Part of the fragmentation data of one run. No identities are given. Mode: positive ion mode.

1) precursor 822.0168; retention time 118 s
822.019(100) 581.925(29) 681.133(21) 568.914(20) 626.895(20) 683.868(17) 693.999(15) 258.949(14) 505.156(13) 539.043(12) 519.045(12) 530.961(10) 693.935(10) 608.891(9) 458.994(9) 707.179(8) 472.359(8) 522.846(8) 595.026(8) 759.152(7) 690.005(6) 515.053(6) 371.161(6) 519.202(6)

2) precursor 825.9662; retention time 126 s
825.973(100) 822.012(14) 558.128(10) 492.903(9) 740.983(9) 438.876(9) 496.992(8) 584.075(8) 447.912(8) 421.111(8) 780.253(8) 204.063(7) 583.924(7) 665.093(7) 823.008(7) 397.096(7) 517.492(7) 506.015(7) 821.914(6) 602.071(6) 527.920(6) 646.910(5) 607.989(5) 679.033(5) 719.986(5) 563.378(5) 616.170(5) 480.944(5)

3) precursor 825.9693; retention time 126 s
825.968(100) 822.017(10) 690.003(8) 823.026(8) 511.029(7) 444.979(6) 694.017(6) 317.264(6) 600.963(5) 541.126(5) 514.108(5) 408.971(4) 686.703(4) 631.823(4) 744.956(4) 796.026(4) 451.910(3) 639.599(3) 628.700(3) 635.945(2)

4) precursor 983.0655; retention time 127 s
922.009(100) 923.006(22) 259.065(15) 522.022(11) 827.147(11) 455.238(11) 547.021(11) 688.891(11) 933.128(11) 202.056(10) 717.797(10) 604.429(9) 642.965(9) 922.498(9) 781.658(9) 418.995(9) 923.085(9) 595.201(8) 635.894(8) 944.976(7) 752.723(7) 744.979(7) 943.996(7) 686.925(7) 601.998(7) 706.020(7) 421.971(6) 651.925(6)

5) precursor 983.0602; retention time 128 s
922.009(100) 943.996(23) 923.008(21) 696.989(10) 502.788(10) 267.145(9) 757.239(9) 488.988(9) 838.819(9) 429.426(9) 572.041(9) 616.904(8) 788.940(8) 834.941(8) 637.932(8) 866.649(8) 708.982(8) 311.174(7) 548.968(7) 708.772(7) 696.823(6) 808.003(6) 592.789(6) 538.986(6) 455.015(6) 463.117(6) 683.209(6) 762.014(5)

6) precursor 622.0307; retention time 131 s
622.029(100) 539.998(19) 311.126(16) 275.976(15) 313.019(14) 332.875(12) 618.490(11) 409.061(11) 323.059(11) 273.078(10) 478.002(10) 387.129(10) 570.583(10) 510.327(9) 513.167(9) 292.012(9) 591.203(9) 370.019(9) 407.051(9) 233.996(8) 569.283(8) 413.270(8) 422.924(8) 558.000(8) 281.091(8) 410.126(8) 369.010(8) 226.039(7)

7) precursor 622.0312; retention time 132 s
622.027(100) 551.835(15) 272.996(14) 475.999(14) 446.380(14) 415.956(13) 209.062(13) 370.429(13) 559.043(12) 289.943(12) 486.048(12) 196.916(12) 455.996(12) 336.090(11) 457.042(11) 544.942(11) 343.870(10) 439.155(10) 209.011(10) 265.043(9) 349.997(9) 541.864(9) 452.492(9) 472.876(9) 555.286(9) 448.981(9) 257.075(8) 527.035(8)

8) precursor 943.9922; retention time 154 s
943.987(100) 902.014(21) 453.055(19) 469.199(19) 313.187(17) 424.473(16) 620.028(15) 705.035(15) 663.969(15) 701.775(14) 184.094(14) 580.101(14) 806.091(13) 278.074(13) 845.526(13) 342.173(13) 780.219(13) 413.263(13) 323.181(12) 342.976(12) 652.079(12) 401.169(11) 547.051(11) 649.068(11) 498.496(11) 509.000(11) 626.953(11) 595.184(10)

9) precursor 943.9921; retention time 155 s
943.989(100) 409.176(35) 795.051(21) 637.533(20) 354.110(19) 449.069(18) 416.047(16) 523.024(16) 442.469(16) 717.621(15) 726.091(14) 439.514(14) 603.867(14) 722.165(14) 617.093(14) 701.973(13) 646.992(13) 642.063(12) 776.066(12) 424.989(12) 282.139(12) 773.125(12) 553.224(11) 650.051(11) 500.135(11) 685.131(10) 621.059(10) 649.066(10)

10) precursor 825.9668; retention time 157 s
825.965(100) 545.165(23) 822.018(22) 279.091(20) 798.925(18) 498.016(18) 301.092(17) 438.070(17) 531.008(16) 822.274(16) 545.225(16) 531.163(16) 618.257(15) 528.549(15) 314.075(15) 472.506(15) 548.179(14) 578.111(14) 293.081(14) 312.190(14) 507.210(14) 551.184(13) 656.210(13) 466.928(12) 562.614(12) 648.172(12) 534.983(12) 450.036(12)

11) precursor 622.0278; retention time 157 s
622.033(100) 341.155(31) 540.016(28) 343.173(26) 343.141(19) 348.107(16) 371.058(16) 344.962(16) 461.538(16) 293.052(15) 291.103(14) 298.892(14) 259.070(14) 541.010(13) 279.097(12) 342.111(11) 383.051(11) 301.065(11) 233.070(11) 449.061(11) 457.028(11) 489.974(11) 366.078(11) 381.077(11) 401.069(11) 341.069(10) 340.144(10) 506.059(10)

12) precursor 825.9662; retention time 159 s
825.965(100) 602.981(11) 568.489(10) 822.003(10) 771.062(10) 307.191(10) 350.428(10) 323.056(10) 602.566(10) 339.127(9) 518.997(9) 393.057(9) 487.130(9) 567.540(9) 667.970(8) 561.252(8) 616.013(8) 315.126(8) 265.090(8) 581.959(8) 488.028(7) 363.049(7) 558.138(7) 243.135(7) 585.165(6) 574.076(6) 618.246(6) 464.181(6)

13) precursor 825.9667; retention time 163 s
825.962(100) 409.175(19) 296.090(16) 403.031(13) 359.028(12) 473.168(12) 504.934(12) 821.890(12) 495.531(11) 577.987(11) 442.087(11) 379.096(10) 362.933(10) 274.118(10) 482.994(10) 257.088(9) 356.126(9) 414.080(9) 412.786(9) 515.047(9) 541.257(9) 663.101(9) 699.151(9) 358.191(8) 674.936(8) 611.174(8) 823.012(8) 553.118(8)

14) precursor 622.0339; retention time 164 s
622.030(100) 277.123(17) 619.205(12) 308.113(10) 330.023(10) 363.165(10) 181.084(10) 497.017(10) 297.061(10) 319.126(9) 585.381(9) 606.954(9) 335.291(9) 229.926(9) 314.158(8) 189.129(8) 336.131(8) 392.872(8) 279.118(8) 337.083(8) 503.562(8) 245.986(8) 529.164(8) 281.136(7) 356.143(7) 475.137(7) 317.127(7) 476.001(7)

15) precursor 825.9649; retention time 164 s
825.972(100) 822.015(22) 535.518(9) 572.049(9) 461.119(9) 349.109(9) 475.137(8) 220.119(8) 410.179(8) 319.074(8) 636.128(7) 372.062(7) 612.840(7) 688.196(7) 605.858(7) 718.277(7) 634.011(7) 335.925(6) 780.085(6) 572.948(6) 486.185(6) 748.010(6) 464.082(6) 808.006(6) 384.052(6) 466.243(5) 443.176(5) 580.967(5)

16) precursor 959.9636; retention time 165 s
957.997(100) 389.071(23) 579.477(23) 358.022(22) 597.507(21) 506.008(21) 439.088(20) 291.082(20) 695.551(20) 688.620(19) 315.144(19) 626.659(18) 552.049(18) 924.249(18) 649.638(17) 689.193(16) 381.052(16) 389.284(16) 503.018(16) 369.035(15) 687.908(15) 563.081(15) 669.725(15) 639.134(14) 700.924(14) 711.164(14) 380.222(14) 429.197(14)

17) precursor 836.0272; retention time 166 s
836.027(100) 807.997(45) 296.998(16) 477.125(16) 507.074(16) 217.957(13) 606.153(13) 618.224(13) 523.009(13) 574.939(13) 693.125(13) 627.309(12) 479.075(12) 809.001(12) 633.059(12) 549.942(11) 542.026(11) 363.133(11) 560.779(11) 524.953(10) 623.091(10) 706.800(10) 766.847(10) 464.147(9) 470.061(9) 669.822(9) 443.065(9) 505.181(9)

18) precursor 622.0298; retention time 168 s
622.031(100) 540.005(27) 353.055(16) 447.895(16) 329.045(15) 277.106(14) 523.048(14) 190.048(14) 342.089(14) 294.113(13) 364.032(13) 298.037(12) 325.162(12) 372.084(12) 277.075(12) 232.922(10) 408.123(10) 358.048(10) 285.076(10) 475.994(9) 581.343(9) 359.063(9) 353.958(9) 249.113(9) 446.044(9) 261.076(9) 473.194(9) 301.024(8)

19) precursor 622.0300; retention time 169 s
622.022(100) 489.184(18) 371.161(15) 379.098(14) 345.056(14) 235.061(14) 397.125(13) 283.045(13) 542.992(13) 526.084(12) 398.032(11) 231.913(11) 280.113(11) 313.095(11) 351.102(11) 434.199(11) 395.970(10) 428.169(10) 558.013(10) 280.084(10) 437.142(10) 299.109(10) 364.103(10) 475.976(10) 309.140(9) 599.165(8) 313.045(8) 617.046(8)

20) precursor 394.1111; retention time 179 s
394.110(100) 207.070(19) 261.072(19) 290.059(18) 197.114(17) 349.077(17) 355.113(16) 263.127(16) 277.100(15) 359.238(15) 379.217(15) 248.158(14) 367.056(14) 282.048(13) 347.198(13) 261.107(13) 279.072(13) 356.224(13) 279.039(13) 343.109(12) 220.093(12) 289.145(12) 191.999(11) 284.125(11) 348.052(11) 300.123(11) 334.086(11) 257.065(11)

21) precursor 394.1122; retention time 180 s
394.109(100) 334.088(37) 201.038(20) 392.135(17) 261.057(15) 207.099(15) 215.109(14) 231.086(13) 302.096(12) 227.146(12) 303.089(11) 213.099(11) 271.129(11) 216.092(11) 268.137(11) 249.147(10) 217.041(10) 246.069(10) 345.104(10) 307.201(10) 315.046(9) 225.128(9) 269.114(9) 334.130(9) 242.174(8) 283.135(8) 237.045(8) 288.076(8)

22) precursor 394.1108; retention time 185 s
394.111(100) 261.061(19) 334.094(13) 245.117(5) 197.036(5) 178.054(5) 180.061(5) 366.993(5) 259.085(5) 236.132(4) 241.053(4) 194.141(4) 263.061(4) 284.025(4) 331.225(4) 246.141(4) 204.061(4) 324.948(4) 305.081(4) 199.113(4) 247.089(4) 275.101(4) 243.085(4) 348.998(4) 173.042(4) 203.144(4) 224.015(3) 184.115(3)

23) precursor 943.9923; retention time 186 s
943.996(100) 784.660(20) 551.291(20) 464.275(17) 289.059(17) 403.129(17) 561.073(16) 582.214(16) 640.088(16) 703.709(16) 794.189(16) 802.180(15) 391.076(15) 913.157(14) 578.905(14) 740.602(14) 611.117(14) 514.616(13) 277.008(13) 902.001(13) 676.922(12) 431.152(12) 695.189(11) 743.992(11) 577.006(11) 712.233(11) 433.199(11) 345.140(11)

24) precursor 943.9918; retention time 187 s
943.989(100) 902.011(23) 498.510(17) 304.114(16) 706.711(16) 433.499(15) 329.081(15) 652.631(13) 927.190(13) 589.137(12) 480.478(12) 555.604(12) 328.159(12) 375.039(12) 499.483(12) 264.094(11) 442.479(11) 439.154(11) 807.223(11) 588.606(10) 786.869(10) 627.095(10) 802.985(10) 339.168(10) 712.168(10) 871.303(10) 921.991(10) 717.299(10)

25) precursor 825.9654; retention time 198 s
825.967(100) 694.017(16) 822.992(15) 594.062(15) 445.139(14) 323.106(14) 580.082(14) 203.037(13) 630.064(13) 560.146(13) 822.017(12) 411.124(12) 498.110(12) 541.142(12) 474.119(12) 792.356(12) 687.568(12) 603.174(12) 824.033(12) 537.656(12) 547.474(12) 706.537(11) 381.088(11) 289.137(11) 610.083(10) 619.279(10) 383.110(10) 566.204(10)

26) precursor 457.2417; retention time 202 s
457.240(100) 263.127(21) 219.088(14) 215.076(14) 287.117(13) 229.090(12) 341.023(12) 210.093(12) 455.156(12) 277.110(11) 293.049(11) 409.316(11) 325.102(11) 346.008(10) 271.059(10) 400.146(10) 305.159(9) 401.200(9) 196.126(9) 208.032(9) 443.222(9) 333.027(9) 233.043(9) 216.042(9) 275.129(9) 234.117(9) 263.978(9) 281.123(9)

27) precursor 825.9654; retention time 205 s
825.962(100) 259.084(16) 308.040(11) 281.183(10) 472.694(9) 634.250(9) 494.137(9) 417.057(9) 467.174(8) 593.219(8) 421.125(8) 701.182(8) 599.076(8) 638.179(8) 645.242(8) 456.142(8) 476.945(8) 499.134(8) 347.074(7) 636.190(7) 363.114(7) 609.215(7) 192.146(7) 425.222(7) 820.226(7) 425.175(7) 457.087(7) 589.102(7)

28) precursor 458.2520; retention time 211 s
184.075(100) 303.101(16) 185.077(15) 290.048(13) 315.052(11) 445.074(11) 399.144(11) 246.087(11) 254.120(10) 315.117(9) 362.109(9) 246.147(9) 256.137(9) 285.115(9) 392.107(8) 201.101(8) 301.116(8) 456.174(8) 257.150(8) 229.136(8) 217.044(8) 301.081(8) 390.088(8) 425.211(8) 225.175(7) 351.158(7) 227.147(7) 394.985(7)

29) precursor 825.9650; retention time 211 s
825.967(100) 744.287(12) 364.187(12) 300.059(12) 271.077(11) 327.133(11) 448.674(11) 616.669(11) 479.024(11) 470.135(10) 779.383(10) 519.151(10) 365.110(9) 447.155(9) 700.194(9) 501.658(9) 617.205(9) 693.977(9) 471.071(9) 545.020(9) 620.599(9) 288.097(9) 447.109(9) 823.400(9) 794.230(8) 378.122(8) 612.725(8) 215.044(8)

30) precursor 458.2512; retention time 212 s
184.074(100) 185.076(21) 211.074(17) 331.214(17) 311.129(16) 171.114(16) 271.130(16) 421.244(15) 365.108(15) 273.091(14) 291.986(14) 296.106(14) 295.070(14) 249.074(14) 276.176(14) 227.138(13) 245.064(13) 316.053(13) 322.093(13) 397.188(12) 413.178(12) 439.188(12) 395.128(12) 298.137(11) 280.169(11) 200.150(11) 346.117(11) 359.040(11)

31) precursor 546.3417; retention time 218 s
546.342(100) 482.293(14) 498.329(12) 266.138(7) 322.065(6) 402.104(6) 228.995(6) 515.327(6) 490.188(6) 501.298(6) 201.131(5) 411.154(5) 333.844(5) 303.215(5) 402.044(5) 449.138(5) 231.101(5) 321.097(5) 390.052(5) 323.185(5) 428.057(5) 329.094(5) 411.117(5) 208.035(5) 449.000(5) 448.081(5) 457.182(5) 469.140(5)

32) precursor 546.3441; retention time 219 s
546.339(100) 460.271(17) 514.393(15) 219.053(14) 233.119(14) 220.080(14) 337.164(14) 263.158(13) 282.050(13) 261.120(13) 263.125(13) 299.062(13) 348.067(12) 516.252(12) 247.155(12) 415.142(12) 319.170(12) 413.138(12) 364.102(11) 454.158(11) 247.100(11) 249.079(11) 202.943(11) 513.301(11) 405.107(11) 241.099(10) 286.096(10) 243.134(10)

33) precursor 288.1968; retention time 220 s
288.197(100) 186.129(13) 193.046(3) 197.130(2) 177.165(2) 188.140(2) 203.146(2) 251.171(2) 187.135(2) 193.098(2) 199.113(2) 242.186(2) 176.114(2) 201.107(2) 211.023(2) 269.108(2) 215.139(2) 259.150(1) 286.175(1) 233.010(1) 237.012(1) 270.829(1) 225.047(1) 202.174(1) 273.175(1)

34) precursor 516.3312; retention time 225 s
516.331(100) 184.075(10) 387.229(7) 484.297(7) 234.152(6) 203.064(6) 498.317(6) 213.146(6) 453.259(6) 271.148(6) 407.257(6) 250.981(6) 383.206(6) 221.158(6) 182.049(5) 361.015(5) 173.102(5) 214.014(5) 484.170(5) 170.115(5) 330.031(5) 473.282(5) 261.037(5) 229.057(5) 457.226(5) 455.264(5) 227.180(4) 342.094(4)

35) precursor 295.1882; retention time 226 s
262.047(100) 275.156(88) 183.078(83) 293.176(82) 192.038(79) 216.005(78) 229.163(78) 205.062(69) 255.005(66) 247.136(65) 249.164(59) 233.153(59) 257.068(59) 223.131(58) 220.064(56) 173.096(55) 219.064(55) 219.095(55) 227.104(50) 187.148(47) 221.119(32) 244.056(32) 293.242(29) 273.046(28)

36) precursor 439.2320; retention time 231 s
439.229(100) 240.117(16) 369.187(15) 345.159(15) 437.210(14) 330.137(14) 364.208(13) 378.108(13) 253.139(12) 339.184(12) 225.089(12) 312.120(12) 223.147(11) 327.816(11) 357.193(11) 303.117(11) 259.204(11) 300.124(11) 273.170(11) 215.143(10) 199.156(10) 219.079(9) 297.151(9) 364.165(9) 203.063(9) 369.158(9) 392.216(9) 409.138(9)

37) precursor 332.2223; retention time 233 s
332.224(100) 300.196(31) 298.185(27) 195.118(16) 223.144(14) 269.189(13) 267.168(11) 198.133(11) 182.115(10) 209.124(10) 285.191(9) 313.177(9) 213.147(8) 239.156(8) 199.115(7) 301.196(7) 272.136(7) 212.067(7) 268.103(7) 249.163(6) 229.161(6) 193.129(6) 236.156(6) 201.125(6) 205.054(6) 238.158(6) 257.153(6) 222.106(6)

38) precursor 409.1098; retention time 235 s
409.110(100) 202.110(14) 314.047(13) 201.113(12) 407.217(12) 310.097(11) 197.125(11) 307.153(11) 191.079(11) 266.146(10) 284.102(10) 367.268(10) 353.071(9) 195.098(9) 192.033(9) 220.132(9) 304.149(9) 305.192(9) 342.134(9) 221.116(9) 324.084(9) 217.125(9) 257.129(9) 289.070(8) 172.108(8) 290.064(8) 182.105(8) 183.061(8)

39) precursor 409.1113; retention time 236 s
409.113(100) 349.089(11) 363.207(11) 202.085(7) 407.212(7) 186.138(6) 251.018(6) 205.087(6) 286.199(6) 285.145(5) 223.071(5) 391.217(5) 381.124(5) 273.153(5) 314.167(5) 346.124(4) 189.098(4) 236.086(4) 329.141(4) 317.179(4) 191.140(4) 407.250(4) 299.101(4) 179.073(4) 261.013(4) 292.129(4) 350.080(4) 323.047(3)

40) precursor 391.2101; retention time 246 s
391.211(100) 389.197(16) 231.141(8) 193.121(8) 241.068(7) 226.117(7) 217.105(7) 299.104(7) 297.059(7) 361.163(7) 282.188(6) 218.120(6) 328.101(6) 388.166(6) 215.070(6) 345.173(6) 258.082(5) 332.136(5) 374.217(5) 295.181(5) 297.090(5) 313.138(5) 365.131(5) 294.170(5) 279.179(5) 309.104(5) 261.100(5) 265.160(5)

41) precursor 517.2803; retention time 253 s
481.262(100) 517.276(91) 499.270(51) 451.250(50) 417.233(48) 437.269(46) 419.257(44) 407.281(43) 445.235(40) 391.222(35) 191.109(34) 415.222(31) 215.107(31) 435.247(30) 283.122(30) 299.158(29) 283.167(29) 446.237(28) 265.156(28) 294.160(28) 315.191(27) 357.214(27) 375.164(26) 278.174(26) 187.085(26) 276.145(25) 349.163(25) 437.310(25)

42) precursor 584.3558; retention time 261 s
184.073(100) 438.243(41) 581.372(24) 240.115(18) 292.198(17) 443.089(16) 319.145(15) 582.323(15) 224.058(14) 382.141(14) 359.114(14) 399.205(14) 256.922(14) 397.215(14) 279.214(14) 372.163(13) 245.144(13) 251.105(13) 352.146(13) 486.268(13) 216.088(13) 555.361(13) 543.301(12) 174.133(12) 207.115(12) 229.086(12) 201.087(11) 293.173(11)

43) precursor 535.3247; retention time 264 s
287.056(100) 288.057(37) 455.299(33) 487.296(30) 185.134(26) 469.306(25) 199.151(23) 407.295(22) 201.159(22) 203.148(19) 200.153(19) 245.163(18) 190.098(18) 335.052(18) 335.122(18) 186.140(16) 404.052(16) 401.669(16) 215.139(16) 486.283(16) 329.176(15) 300.033(15) 258.190(15) 415.153(15) 203.109(14) 287.174(14) 315.199(14) 367.213(14)

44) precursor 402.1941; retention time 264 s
299.164(100) 300.171(33) 301.163(27) 269.181(22) 297.187(19) 229.087(19) 183.120(18) 258.140(18) 221.085(18) 359.229(18) 285.116(17) 233.044(17) 282.114(16) 289.138(16) 255.132(16) 397.100(16) 211.103(16) 323.135(15) 254.167(14) 285.079(14) 315.087(14) 324.205(14) 385.197(14) 225.091(14) 261.071(14) 200.036(13) 223.151(13) 227.183(13)

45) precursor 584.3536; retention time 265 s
184.072(100) 534.325(28) 317.120(19) 213.159(16) 177.019(14) 566.349(14) 195.117(14) 320.076(14) 305.177(14) 379.155(14) 404.228(13) 556.199(13) 494.249(13) 475.104(13) 309.883(13) 325.160(13) 435.191(13) 317.164(12) 535.312(12) 268.127(12) 191.140(12) 376.207(12) 358.025(12) 412.208(12) 336.146(11) 454.165(11) 510.097(11) 512.156(11)

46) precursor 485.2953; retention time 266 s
485.289(100) 227.148(19) 323.108(18) 483.303(16) 188.053(14) 233.086(14) 307.195(14) 211.081(14) 247.145(14) 247.204(14) 169.098(13) 199.110(13) 243.132(13) 341.176(13) 182.133(12) 223.083(12) 442.301(12) 171.119(12) 229.073(12) 266.090(12) 318.186(12) 217.123(12) 280.111(12) 407.255(12) 183.109(11) 369.991(11) 389.229(11) 203.141(11)

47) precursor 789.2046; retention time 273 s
481.110(100) 482.119(31) 291.085(20) 359.177(13) 431.068(13) 443.164(13) 629.295(12) 593.171(11) 681.659(11) 293.105(11) 455.126(11) 438.229(11) 770.395(11) 181.053(11) 279.140(10) 602.113(10) 491.211(10) 567.118(10) 650.221(10) 356.078(10) 229.127(10) 340.105(9) 476.267(9) 513.275(9) 286.125(9) 451.116(9) 424.191(9) 228.134(9)

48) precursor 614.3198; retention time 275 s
596.304(100) 597.317(92) 300.183(43) 174.078(33) 389.240(24) 390.190(24) 213.085(23) 328.109(22) 255.135(22) 377.234(22) 484.759(22) 571.290(21) 599.308(21) 271.082(20) 412.187(18) 575.214(18) 212.112(17) 183.116(17) 281.149(17) 521.755(17) 585.231(17) 245.149(17) 319.098(17) 419.140(17) 611.274(16) 415.252(16) 227.141(16) 549.084(16)

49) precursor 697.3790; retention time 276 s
471.308(100) 517.317(32) 427.319(31) 409.310(27) 407.291(20) 365.201(15) 489.323(14) 315.196(14) 453.294(14) 203.141(13) 428.337(13) 499.311(13) 187.155(12) 472.314(12) 408.305(12) 373.193(11) 391.304(11) 205.160(11) 173.137(11) 267.153(10) 492.304(10) 299.199(10) 516.526(10) 185.130(10) 249.147(10) 526.769(9) 223.168(9) 188.151(9)

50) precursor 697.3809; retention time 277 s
471.308(100) 409.315(37) 253.146(36) 391.308(33) 347.180(31) 517.314(28) 355.263(27) 499.297(25) 399.293(24) 697.373(24) 323.185(23) 475.060(22) 489.324(22) 541.193(22) 529.278(21) 223.170(21) 435.290(21) 436.215(21) 403.214(21) 488.143(21) 249.151(20) 291.159(20) 325.131(20) 341.104(20) 205.160(20) 201.166(20) 373.198(19) 434.258(19)

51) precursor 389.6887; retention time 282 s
360.167(100) 378.180(51) 360.665(49) 351.172(37) 373.194(29) 378.677(21) 263.175(21) 359.134(20) 261.105(18) 249.186(17) 388.185(16) 335.165(15) 200.001(15) 368.731(14) 369.179(14) 300.182(14) 187.151(13) 237.095(13) 192.116(13) 213.062(12) 239.079(12) 351.661(12) 252.127(12) 199.149(12) 287.201(12) 243.064(12) 292.137(12) 369.689(12)

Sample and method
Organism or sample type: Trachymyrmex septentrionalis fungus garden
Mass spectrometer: maXis
Run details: extract: dichloromethane/methanol; method: C18 reversed phase, ESI, maXis Q-TOF; material: fungus garden
Dataset: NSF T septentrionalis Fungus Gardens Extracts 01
